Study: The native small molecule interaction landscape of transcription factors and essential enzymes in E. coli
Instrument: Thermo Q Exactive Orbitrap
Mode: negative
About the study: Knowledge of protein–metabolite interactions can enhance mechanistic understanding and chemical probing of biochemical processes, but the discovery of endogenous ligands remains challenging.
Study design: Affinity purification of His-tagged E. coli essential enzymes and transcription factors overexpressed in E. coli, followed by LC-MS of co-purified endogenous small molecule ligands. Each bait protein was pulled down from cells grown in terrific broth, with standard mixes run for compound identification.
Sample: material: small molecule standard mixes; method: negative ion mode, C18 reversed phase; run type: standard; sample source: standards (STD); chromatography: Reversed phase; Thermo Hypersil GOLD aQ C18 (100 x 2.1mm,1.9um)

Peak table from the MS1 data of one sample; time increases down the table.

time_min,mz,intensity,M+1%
3.49,398.030,9.7e4,-
3.49,241.144,7.7e4,-
3.49,564.814,5.9e4,-
3.49,438.867,4.9e4,-
3.49,547.280,4.2e4,-
3.49,568.807,3.9e4,-
3.49,353.179,3.6e4,-
3.51,593.286,7.5e4,-
3.51,594.259,4.3e4,-
3.51,516.863,3.5e4,-
3.51,173.117,3.2e4,-
3.52,489.144,1.2e5,-
3.52,427.160,1.0e5,-
3.52,637.338,7.7e4,-
3.52,403.195,5.5e4,-
3.52,450.869,3.6e4,-
3.52,315.181,3.6e4,-
3.52,199.169,3.5e4,-
3.54,459.034,1.1e5,-
3.54,211.118,1.0e5,-
3.54,459.227,9.9e4,-
3.54,321.068,9.6e4,-
3.54,435.048,9.3e4,-
3.54,499.046,9.2e4,-
3.54,241.129,9.0e4,-
3.54,503.006,9.0e4,-
3.54,185.117,8.7e4,-
3.54,331.073,8.2e4,-
3.54,357.191,6.5e4,-
3.54,447.223,6.4e4,-
3.54,341.094,6.3e4,-
3.54,335.083,6.1e4,-
3.54,407.053,6.0e4,-
3.54,373.186,5.9e4,-
3.54,531.002,5.8e4,-
3.54,275.079,5.7e4,-
3.54,392.127,5.6e4,-
3.54,345.089,5.4e4,-
3.54,164.953,4.9e4,-
3.54,176.951,4.4e4,-
